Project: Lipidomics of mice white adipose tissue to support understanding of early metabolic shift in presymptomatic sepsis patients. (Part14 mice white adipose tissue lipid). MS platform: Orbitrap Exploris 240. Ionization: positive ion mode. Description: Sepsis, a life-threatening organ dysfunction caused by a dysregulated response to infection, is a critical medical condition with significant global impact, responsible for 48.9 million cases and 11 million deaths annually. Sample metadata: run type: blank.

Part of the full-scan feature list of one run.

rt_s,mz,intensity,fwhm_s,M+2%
960,346.880,5.1e4,5,-
961,1217.390,1.0e5,5,-
961,996.604,9.9e4,30,-
961,782.581,9.1e4,19,-
961,797.928,8.3e4,21,-
961,956.210,8.2e4,46,-
961,529.414,8.1e4,19,-
961,666.001,7.6e4,20,-
961,765.059,7.3e4,6,-
961,675.508,7.0e4,15,-
961,389.112,6.6e4,13,-
961,732.447,6.3e4,19,-
961,225.043,6.2e4,19,-
961,1014.751,5.9e4,7,-
961,978.761,4.8e4,4,-
962,1391.400,1.6e5,4,-
962,765.576,8.0e4,72,-
962,1219.386,7.5e4,3,-
962,391.284,6.8e4,19,-
962,624.138,6.1e4,9,-
962,447.118,5.7e4,21,-
962,218.920,5.2e4,21,-
962,711.398,4.8e4,4,-
962,733.546,7.9e4,51,-
962,1043.273,7.2e4,9,-
962,766.764,6.4e4,7,-
962,497.424,6.2e4,18,-
962,480.426,5.9e4,4,-
962,722.738,5.8e4,8,-
962,601.472,5.4e4,9,-
963,810.755,1.3e5,9,-
963,636.479,8.7e4,35,-
963,609.881,6.9e4,7,-
963,791.588,6.9e4,8,-
963,565.855,6.4e4,17,-
963,1412.431,6.3e4,3,-
963,335.125,5.6e4,7,-
964,789.638,1.2e5,7,-
964,773.657,1.1e5,4,-
964,774.666,1.0e5,6,-
